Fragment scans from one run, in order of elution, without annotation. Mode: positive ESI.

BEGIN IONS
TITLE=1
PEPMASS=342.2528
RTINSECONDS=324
159.0698 100
172.0769 88
198.0864 55
188.0681 43
202.0848 36
324.2377 36
160.0738 36
162.0562 36
176.0682 34
340.2209 31
175.0670 27
174.0618 27
217.0709 27
228.1455 25
325.2431 25
171.0603 25
200.1069 22
212.1150 22
158.0538 22
216.0975 22
185.0923 20
312.2619 19
163.0530 18
186.0835 18
118.0618 17
214.1190 17
168.0805 16
270.1527 15
END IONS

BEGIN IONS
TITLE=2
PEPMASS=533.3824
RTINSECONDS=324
153.1277 100
171.1352 54
181.1614 31
135.1179 26
111.1167 19
179.1393 18
163.1508 18
161.1347 15
137.1357 11
197.1455 9
113.0602 8
119.0682 8
167.1398 8
182.1605 8
111.0496 8
199.1835 7
84.0922 7
172.1374 7
97.1031 7
107.0856 6
121.1038 6
87.0817 6
531.3661 6
151.1433 5
173.1927 5
164.1530 4
END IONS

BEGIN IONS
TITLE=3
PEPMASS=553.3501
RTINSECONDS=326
211.1322 100
357.1894 71
407.2752 50
408.2795 23
169.0488 20
358.1873 15
409.2908 14
471.1001 12
238.1568 10
188.0657 9
257.1317 9
426.3005 9
213.0445 9
250.1778 9
212.1058 8
308.1755 8
214.0878 8
389.2650 7
510.0875 6
511.3839 6
237.1419 4
END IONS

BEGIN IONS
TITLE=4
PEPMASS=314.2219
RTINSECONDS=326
175.0626 100
188.0717 84
312.1845 37
186.0566 30
147.0698 25
202.0897 24
146.0621 24
230.1106 23
189.0784 22
187.0574 20
159.0666 17
184.0878 17
174.0548 17
176.0736 17
272.2029 15
199.0656 15
216.0976 15
226.0770 15
260.0632 14
160.0716 11
269.2086 10
172.0790 10
END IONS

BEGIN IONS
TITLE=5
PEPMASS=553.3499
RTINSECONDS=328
407.2743 100
357.1874 79
211.1337 34
408.2840 14
169.0436 12
410.2797 8
358.1872 8
172.0792 7
212.1378 7
383.1899 6
359.1844 6
187.0619 5
286.1917 5
315.1413 5
237.1548 5
441.2622 5
449.3462 5
254.1459 4
437.2278 4
493.3269 4
409.2835 4
511.0963 4
END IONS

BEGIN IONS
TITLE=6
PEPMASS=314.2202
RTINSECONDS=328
175.0632 100
186.0519 96
188.0722 72
174.0521 44
200.0653 41
176.0738 28
260.0533 28
172.0792 24
296.3257 24
248.9798 22
312.1858 22
146.0645 21
227.0847 21
135.0020 20
216.0842 20
147.0653 19
160.0396 18
224.1073 18
199.0838 17
273.0608 17
236.0958 16
230.1495 15
201.0804 15
187.0773 13
END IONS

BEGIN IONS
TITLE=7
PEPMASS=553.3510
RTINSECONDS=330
407.2784 100
357.1856 70
211.1281 57
409.2910 19
339.1866 18
385.2128 16
449.2908 15
358.2014 15
187.0784 12
408.2948 11
343.0244 10
384.2001 10
266.1941 9
273.2180 9
329.1428 9
303.1379 9
174.0576 8
212.1333 8
289.1314 7
168.0059 7
229.1153 7
327.1221 7
225.0140 7
335.1369 7
224.1066 7
400.1931 7
169.0486 6
551.3716 6
END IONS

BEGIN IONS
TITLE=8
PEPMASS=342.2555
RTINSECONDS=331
175.0598 100
188.0676 85
186.0559 60
133.0535 51
340.2481 51
146.0583 39
147.0726 39
185.0921 36
198.0903 34
130.0634 32
200.1017 31
159.0649 30
212.0683 29
282.1507 29
172.0786 23
226.1245 23
202.0984 21
316.2276 21
324.2234 21
END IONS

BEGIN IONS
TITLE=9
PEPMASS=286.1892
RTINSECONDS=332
186.0525 100
175.0614 91
188.0706 52
146.0583 17
202.0845 16
176.0675 13
187.0522 9
147.0694 8
83.0897 7
184.0719 7
200.0679 7
177.0895 6
133.0460 6
203.0871 6
284.3281 6
69.0675 6
172.0701 6
148.0635 6
189.0761 6
159.0728 5
284.1991 5
104.0371 5
226.1243 5
199.1459 4
130.0706 4
END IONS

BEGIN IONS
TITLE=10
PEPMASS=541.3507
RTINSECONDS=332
395.2719 100
357.1861 77
371.1989 69
211.1285 56
499.2748 27
372.2006 27
396.2760 23
120.9672 22
225.1426 22
216.9881 20
315.2192 19
379.3300 17
169.0484 17
268.1316 17
289.1744 17
311.2820 16
187.0569 16
497.2739 14
309.1860 13
358.1896 13
539.3733 13
304.1039 12
301.1321 11
286.1745 8
END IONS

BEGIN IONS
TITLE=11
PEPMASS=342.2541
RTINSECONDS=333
175.0692 100
188.0690 95
198.0882 95
324.2321 89
186.0557 86
162.0531 78
159.0684 58
184.0787 56
189.0674 56
243.1496 56
340.2574 55
174.0490 52
187.0543 52
228.1127 48
185.0745 45
255.2333 39
185.2046 38
326.2462 38
130.0633 36
176.0561 36
272.1546 36
259.0766 31
340.3611 30
END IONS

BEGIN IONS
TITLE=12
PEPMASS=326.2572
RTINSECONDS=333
185.0801 100
184.0749 95
172.0695 88
159.0691 75
190.0327 56
198.0929 53
271.1214 49
146.0270 41
240.1275 41
153.0137 38
174.0490 38
160.0792 37
231.0778 36
311.2595 36
186.0818 33
110.9687 30
119.0887 30
191.0232 30
173.0749 27
324.2553 27
268.2360 23
END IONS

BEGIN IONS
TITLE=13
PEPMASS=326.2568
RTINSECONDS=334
172.0793 100
159.0667 95
184.0757 78
185.0847 65
186.0930 48
229.0768 35
109.1035 31
161.1377 31
287.2163 27
221.0257 26
198.0862 25
234.1698 24
257.0598 23
203.0874 22
272.1265 22
243.1798 21
123.1221 20
171.0730 20
190.0242 20
202.1166 19
221.1110 18
153.0219 18
213.1279 18
263.2385 18
311.3499 16
273.1339 15
END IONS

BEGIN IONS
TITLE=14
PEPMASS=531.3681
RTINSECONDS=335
153.1278 100
161.1321 59
171.1381 45
135.1173 37
179.1432 36
137.1321 32
95.0855 26
97.0664 16
154.1319 10
163.1480 9
180.1479 8
181.1615 8
111.1146 8
81.0698 8
123.0796 7
83.0492 6
173.1423 5
136.1223 5
93.0718 5
197.1596 5
109.1035 5
199.1732 4
107.0823 4
155.1423 4
121.1006 4
162.1409 4
138.1376 4
172.1432 4
END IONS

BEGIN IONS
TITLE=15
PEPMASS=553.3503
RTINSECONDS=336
357.1861 100
211.1328 92
407.2741 64
409.2895 32
408.2879 16
169.0456 13
323.0887 11
358.1974 10
437.2211 9
130.0710 8
153.1419 8
187.0535 8
219.1348 7
288.2007 7
359.2003 7
204.0244 7
98.9775 7
385.2119 7
407.0322 7
263.0386 6
331.1293 6
373.1616 6
120.0509 6
239.1595 6
285.1034 6
423.2003 6
269.1563 6
383.2145 6
END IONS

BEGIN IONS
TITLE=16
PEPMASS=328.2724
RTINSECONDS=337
326.2470 100
184.0726 32
172.0781 31
159.0695 27
185.0809 21
173.0755 10
102.0898 9
188.0701 9
193.1034 9
170.0615 8
271.1154 8
225.1197 8
231.0204 8
255.1168 7
186.0827 7
169.0323 6
175.0854 6
145.0776 6
148.0252 6
202.0626 6
235.1075 6
212.1059 5
228.0942 5
198.0865 5
END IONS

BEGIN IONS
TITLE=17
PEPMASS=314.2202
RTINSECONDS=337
146.0620 100
175.0647 99
186.0537 94
188.0721 88
177.0731 67
189.0767 45
120.0440 44
132.0484 34
201.0762 34
176.0708 33
272.2081 33
216.0977 32
226.0816 32
270.0983 32
158.0539 29
217.1015 29
312.2120 28
276.9505 26
296.3377 26
199.0746 24
93.0635 23
END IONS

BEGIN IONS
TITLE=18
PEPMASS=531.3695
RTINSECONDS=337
153.1281 100
171.1359 75
161.1323 60
199.1696 57
135.1183 53
181.1578 48
137.1329 45
163.1481 37
179.1453 37
81.0747 24
155.1425 17
109.1036 15
111.0858 14
83.0857 14
108.0874 11
105.0737 11
143.1036 11
97.0698 10
113.1009 10
111.1236 9
125.0963 9
436.7344 9
154.1325 8
164.1500 8
121.1078 8
182.1595 8
495.2964 8
511.3120 8
END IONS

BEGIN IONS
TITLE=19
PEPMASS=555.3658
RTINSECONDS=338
409.2900 100
211.1293 71
357.1891 34
407.2714 33
553.3392 24
410.2860 20
239.1645 17
385.2094 17
237.1430 12
358.1856 12
383.2060 11
169.0430 10
187.0531 9
535.3116 9
437.2094 7
338.0964 7
519.7640 7
221.0355 6
550.6844 6
203.0241 6
324.2240 6
339.1638 6
317.0335 6
245.0425 5
311.2604 5
319.2961 5
224.0784 5
313.0881 5
END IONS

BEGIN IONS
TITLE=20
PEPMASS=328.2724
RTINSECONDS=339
326.2511 100
184.0735 51
172.0741 25
159.0700 23
185.0819 18
170.9975 15
186.0873 10
171.9870 8
161.0085 8
228.0846 7
199.1016 7
256.1718 7
91.0577 7
146.0620 6
217.0357 6
160.0636 5
184.1657 5
212.1059 5
274.1676 5
230.1203 5
85.1065 5
229.0772 5
END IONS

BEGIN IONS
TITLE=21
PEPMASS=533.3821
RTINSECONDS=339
153.1276 100
181.1588 97
171.1368 72
135.1175 55
163.1471 51
199.1686 50
182.1580 25
95.0866 17
107.0841 17
81.0710 13
125.1010 11
137.1358 11
161.1299 11
143.1112 10
197.1546 10
136.1225 10
115.1095 7
96.0571 7
151.1121 7
97.0628 7
69.0624 6
97.1094 6
155.1346 6
144.1118 6
217.1860 6
327.2381 6
121.1073 5
165.1516 5
END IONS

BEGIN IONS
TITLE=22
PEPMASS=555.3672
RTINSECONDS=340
357.1910 100
409.2915 98
211.1314 72
385.2280 34
410.2946 29
407.2722 16
187.0538 16
553.3408 12
425.2180 11
358.2133 10
304.1713 9
359.1959 9
353.1331 8
537.3568 8
265.0414 8
78.9652 8
227.0460 8
239.1559 8
201.1845 8
169.0488 7
129.0552 7
213.1374 7
465.2797 7
173.0753 7
295.2004 7
98.9775 6
411.2390 6
314.1714 6
END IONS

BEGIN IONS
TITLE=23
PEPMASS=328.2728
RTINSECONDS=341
326.2498 100
184.0745 25
185.0828 16
160.0730 13
159.0741 8
172.0768 8
173.0837 7
174.0725 5
186.0910 5
201.0760 5
212.1058 5
131.0833 5
175.0685 5
221.1017 4
256.8557 4
276.9079 4
199.0819 4
268.1115 4
168.0766 4
214.1157 3
228.1326 3
250.8941 3
133.0170 3
227.0940 3
END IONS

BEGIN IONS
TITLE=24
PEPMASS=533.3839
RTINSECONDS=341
153.1283 100
181.1571 55
163.1487 54
171.1390 51
199.1686 35
109.1036 14
135.1217 13
111.1143 11
97.0654 11
122.1059 10
97.1048 9
189.1555 8
121.1029 7
83.0877 7
172.1374 7
143.0120 5
164.1474 5
161.1356 5
112.1201 5
157.1274 5
168.1467 4
115.1094 4
129.0914 4
117.0735 4
200.1648 4
116.0825 4
218.1881 4
84.0514 4
END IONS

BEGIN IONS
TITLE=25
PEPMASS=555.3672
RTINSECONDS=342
409.2915 100
211.1328 73
357.1881 57
239.1617 39
385.2171 30
410.2993 26
169.0471 22
181.1592 11
359.1875 10
529.9130 9
286.1806 9
170.0449 8
166.9998 8
465.2477 7
451.2831 7
185.0318 7
412.2054 7
553.3467 7
189.0066 6
279.0974 6
309.1947 6
424.2106 6
187.0566 6
231.1367 6
272.1975 6
298.1760 6
329.1203 5
383.2270 5
END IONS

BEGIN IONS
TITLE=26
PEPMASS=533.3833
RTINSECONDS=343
181.1582 100
153.1280 97
163.1497 76
171.1380 45
199.1701 26
135.1165 22
111.0834 17
97.0638 15
164.1513 10
83.0851 10
182.1578 9
95.0854 7
200.1816 7
107.0879 7
139.1479 6
93.0697 6
125.0963 5
129.0914 5
136.1199 5
172.1459 4
434.9246 4
531.3790 4
81.0690 4
321.2467 4
87.0818 3
167.1399 3
165.1626 3
260.1661 3
END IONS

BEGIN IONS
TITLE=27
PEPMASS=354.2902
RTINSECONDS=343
352.2670 100
172.0808 87
159.0718 68
186.0998 46
200.0718 26
228.1423 26
227.0653 20
333.1219 20
173.0838 19
184.0879 16
213.1096 15
312.2396 15
89.0556 14
160.0717 14
END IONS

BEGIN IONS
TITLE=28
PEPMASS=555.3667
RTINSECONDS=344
409.2972 100
357.1866 85
211.1299 72
410.2893 27
385.2227 25
358.1925 23
240.1586 18
169.0466 17
239.1590 15
411.1978 15
187.0631 9
271.1897 8
553.3580 8
270.1788 7
409.1131 7
500.9599 7
297.1321 6
326.2481 6
372.1994 6
283.1380 6
386.2210 6
251.0464 6
425.2233 6
537.3356 6
229.1357 6
321.3048 5
391.7477 5
212.1295 5
END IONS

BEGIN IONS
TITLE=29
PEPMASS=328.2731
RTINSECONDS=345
326.2476 100
159.0693 95
172.0762 64
203.0247 32
273.1398 30
160.0641 25
106.9641 23
292.9388 22
181.0729 20
245.1131 20
267.1114 20
145.0473 19
188.0619 19
211.0495 19
326.3863 19
168.0811 18
255.1330 18
END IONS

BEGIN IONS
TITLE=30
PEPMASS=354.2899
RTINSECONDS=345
172.0744 100
199.1022 89
186.0977 74
187.0929 72
352.2658 69
173.0759 62
160.0721 61
159.0745 49
335.1036 46
175.0690 44
198.0871 43
202.0994 43
116.9843 39
260.0846 36
300.2166 36
174.9931 31
END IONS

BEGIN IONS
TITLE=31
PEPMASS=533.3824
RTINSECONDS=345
153.1268 100
181.1590 79
199.1687 60
163.1487 54
171.1395 47
135.1155 28
125.0956 11
97.0712 10
136.1175 9
154.1337 8
111.1120 7
123.1207 6
81.0750 6
83.0868 6
95.0853 6
107.0833 5
200.1649 5
143.1040 5
182.1581 5
85.0232 5
98.0731 4
121.1012 4
229.1647 4
260.1668 4
101.0622 3
139.1111 3
251.1792 3
END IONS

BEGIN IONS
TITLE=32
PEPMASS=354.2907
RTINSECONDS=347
159.0690 100
172.0751 76
352.2574 60
186.0863 27
173.0877 26
130.9960 24
142.9818 19
214.1161 19
311.2384 18
320.1970 18
198.0958 16
183.0690 16
147.0885 14
END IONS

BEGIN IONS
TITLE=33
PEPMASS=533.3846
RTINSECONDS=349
153.1275 100
181.1584 88
163.1478 82
199.1692 47
171.1373 46
135.1167 25
164.1511 11
111.0807 9
95.0848 8
154.1291 8
97.1006 7
121.1021 7
125.0983 6
109.1015 6
81.0691 6
182.1611 5
200.1745 5
136.1215 5
93.0697 5
85.0299 5
107.0888 5
115.0772 4
112.0843 4
172.1390 3
157.1173 3
END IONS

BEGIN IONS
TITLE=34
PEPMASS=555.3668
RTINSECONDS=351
409.2916 100
211.1291 57
357.1860 45
385.2111 26
169.0498 25
187.0586 20
239.1524 20
358.1893 17
240.1672 15
286.1908 14
270.1815 13
410.2979 11
196.0727 10
288.1954 10
341.1263 9
253.1806 8
391.2663 8
177.0048 8
212.1252 8
441.2474 8
499.2752 7
551.6110 7
199.1731 6
327.1542 6
411.1956 6
553.3640 6
188.0784 6
269.1557 6
END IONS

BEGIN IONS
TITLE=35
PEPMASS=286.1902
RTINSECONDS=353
186.0555 100
175.0589 48
188.0754 29
187.0568 15
146.0581 13
214.0879 13
176.0704 12
142.0382 12
148.0330 10
147.0639 8
161.0410 8
207.1685 8
184.0793 8
202.0872 8
130.0638 8
79.0219 7
228.1040 7
162.0618 6
172.0746 6
200.0698 6
258.0526 6
189.0724 5
199.0927 5
174.0496 5
135.0538 5
END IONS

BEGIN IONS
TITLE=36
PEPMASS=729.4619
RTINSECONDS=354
685.4394 100
315.1027 98
437.3179 76
686.4467 64
333.1104 55
583.3837 29
687.4268 20
688.4343 20
438.3298 19
385.2208 18
412.9565 18
169.0466 17
367.3237 17
239.1553 16
240.1580 16
398.3219 16
199.1736 15
316.1053 15
297.1204 15
346.2083 15
531.2701 14
314.2026 12
591.5339 12
532.2831 11
395.2619 11
585.1938 10
584.3705 9
END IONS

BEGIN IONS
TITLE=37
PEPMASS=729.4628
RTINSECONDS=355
315.1092 100
437.3206 53
686.4413 32
685.4391 29
239.1573 25
531.2755 21
438.3275 18
584.3837 16
687.4637 13
240.1619 9
333.1178 9
169.0442 8
199.1737 8
396.3399 7
316.1143 7
503.2298 6
583.3925 6
153.1326 6
385.2471 6
682.9832 6
585.3284 6
504.2312 6
268.1953 5
401.2405 5
703.7955 5
438.7485 5
532.2736 5
703.4235 5
END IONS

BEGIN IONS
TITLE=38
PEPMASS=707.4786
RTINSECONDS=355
199.1680 100
181.1590 70
163.1485 38
182.1633 17
227.2036 17
200.1710 17
85.0301 16
153.1275 13
217.1830 11
171.0720 9
147.0652 9
191.1774 9
257.1064 9
209.1904 8
129.0481 8
433.9019 7
201.0692 7
81.0690 6
164.1504 6
111.0833 6
139.1196 6
293.1255 6
197.0564 6
69.0731 6
154.1360 6
99.0474 5
239.0903 5
275.1129 5
END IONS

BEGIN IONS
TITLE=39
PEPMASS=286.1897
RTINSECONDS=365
175.0625 100
186.0528 76
187.0588 26
189.0780 19
160.0711 18
188.0740 17
149.1279 12
156.0520 10
147.0723 10
203.0869 10
146.0541 9
117.0869 9
162.0561 8
176.0729 8
133.0533 8
202.0760 7
104.0500 7
119.0678 7
148.0634 6
201.0844 6
230.1194 6
172.0783 5
266.1832 5
268.2776 5
198.0947 5
170.0608 5
END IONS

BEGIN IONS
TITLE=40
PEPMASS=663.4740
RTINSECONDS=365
495.2635 100
439.1979 56
551.3328 48
383.1464 28
607.3862 23
440.2095 17
496.2587 13
552.3190 13
441.2065 11
603.3555 9
453.2438 9
608.4009 8
208.1781 7
203.1687 7
147.1187 7
660.2898 6
470.1857 6
513.3443 6
288.1887 6
661.3383 6
663.4713 5
383.3004 5
609.3828 5
327.0754 4
379.2925 4
497.2671 3
END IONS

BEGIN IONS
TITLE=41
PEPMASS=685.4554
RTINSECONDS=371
552.3306 100
398.8813 96
551.3423 84
END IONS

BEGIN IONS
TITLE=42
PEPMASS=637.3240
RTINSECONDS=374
581.2401 100
337.0247 58
525.1771 48
393.0866 43
582.2465 31
147.1109 17
394.0847 14
469.1179 11
239.0428 11
260.9921 9
338.0223 8
83.0491 7
583.2578 7
141.0670 7
526.1830 7
148.1179 6
449.1554 6
175.0160 6
163.0147 5
240.0458 4
189.1584 4
557.0585 4
227.0455 4
109.1034 4
527.1808 4
221.0377 4
581.5466 4
278.9902 3
END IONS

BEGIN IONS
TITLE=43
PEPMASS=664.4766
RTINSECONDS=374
495.2610 100
551.3256 88
439.2006 72
496.2665 61
383.1411 34
607.3884 23
552.3402 19
440.2002 16
384.1423 13
608.3981 12
327.0761 11
441.2071 7
661.2791 7
335.1251 6
251.0551 6
253.0487 5
497.2605 5
302.0843 5
308.0852 5
328.1950 5
173.1253 4
363.1685 4
493.4951 4
627.3577 4
553.3133 4
661.4313 4
662.3005 4
END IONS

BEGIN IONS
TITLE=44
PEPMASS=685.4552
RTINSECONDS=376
524.5422 100
497.2709 90
552.3151 90
608.3794 77
325.0859 65
360.3331 52
440.0983 52
339.1643 48
255.0715 42
283.2556 42
358.1584 42
484.8130 42
496.3190 42
595.5555 42
642.4899 42
682.8337 42
END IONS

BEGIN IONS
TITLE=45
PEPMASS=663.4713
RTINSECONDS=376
495.2639 100
551.3277 46
383.1402 32
439.2050 31
552.3317 26
607.3932 21
496.2714 10
327.0839 9
660.3017 9
440.2138 8
608.4017 7
553.3461 6
143.0123 5
439.4166 5
375.2707 5
332.9247 5
307.1151 4
385.1451 4
175.0098 4
373.3961 4
90.9787 4
116.0347 4
384.1668 4
363.1700 3
501.3587 3
661.2758 3
END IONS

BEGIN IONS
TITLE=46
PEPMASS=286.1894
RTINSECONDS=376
175.0618 100
186.0558 68
188.0660 49
240.1385 23
169.0574 17
273.1979 16
187.0578 16
146.0580 15
147.0630 15
185.0895 15
272.1979 15
176.0739 14
159.0670 13
244.1656 13
119.0754 13
270.0882 13
154.0632 12
216.1074 9
198.0958 9
160.0397 8
162.0619 8
174.0548 5
END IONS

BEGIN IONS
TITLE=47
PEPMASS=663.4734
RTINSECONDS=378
495.2685 100
551.3312 63
439.1984 48
496.2640 24
607.3859 24
383.1358 24
552.3309 19
440.2101 15
327.0702 12
384.1450 10
363.1699 10
441.2326 7
364.1788 7
608.3886 6
251.1571 5
497.2716 5
307.1250 5
608.9454 5
382.9405 4
553.2909 4
306.2208 4
205.1643 3
407.1999 3
495.0893 3
251.0460 3
457.2173 3
547.3545 3
END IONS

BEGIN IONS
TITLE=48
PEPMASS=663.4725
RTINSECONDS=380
495.2609 100
551.3305 77
439.2011 51
552.3291 40
383.1430 37
496.2687 36
607.3879 28
327.0742 26
608.3882 20
440.1972 12
553.3231 11
147.1140 9
328.0824 6
385.1414 6
497.2758 6
319.3186 5
439.8622 5
307.0127 5
403.1959 5
364.1660 4
377.0501 4
363.1571 3
384.1433 3
164.0067 3
END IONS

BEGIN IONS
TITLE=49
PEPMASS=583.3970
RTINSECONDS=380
437.3196 100
385.2171 81
187.0574 63
239.1631 37
438.3100 32
357.1812 32
188.0787 28
475.0234 25
169.0405 24
295.1785 24
116.9908 24
386.2183 22
199.1284 22
387.2132 22
366.3466 20
240.1617 19
267.1882 19
257.1724 17
300.9449 17
384.1382 17
384.7256 17
249.1403 17
288.2004 17
245.0822 16
212.1336 15
581.2977 15
567.3368 14
368.3344 10
END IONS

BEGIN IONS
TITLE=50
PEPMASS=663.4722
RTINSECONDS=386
495.2621 100
551.3250 81
439.2001 72
383.1370 31
607.3903 28
496.2646 27
552.3262 21
440.2089 15
327.0797 8
497.2748 7
608.3896 6
553.3291 5
307.1099 5
384.1464 4
333.9900 3
307.0125 3
328.0844 3
609.3985 3
END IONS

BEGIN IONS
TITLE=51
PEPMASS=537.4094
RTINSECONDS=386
257.2432 100
265.2467 87
496.2807 48
181.1589 46
199.1642 44
239.2345 41
107.0823 32
179.1825 30
97.1030 29
275.2514 29
497.3120 29
409.2336 28
95.0911 24
496.5732 21
483.1849 20
93.0695 19
260.9991 19
534.8243 19
369.2004 15
END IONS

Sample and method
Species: Pseudomonas aeruginosa
Instrument: microTOF LC
Preparation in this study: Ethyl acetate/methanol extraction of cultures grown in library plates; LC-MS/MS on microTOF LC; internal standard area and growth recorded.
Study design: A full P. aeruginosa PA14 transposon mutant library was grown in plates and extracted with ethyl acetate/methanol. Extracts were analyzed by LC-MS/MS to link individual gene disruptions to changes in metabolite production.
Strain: PA14
Extract: ethyl acetate/methanol
Genotype: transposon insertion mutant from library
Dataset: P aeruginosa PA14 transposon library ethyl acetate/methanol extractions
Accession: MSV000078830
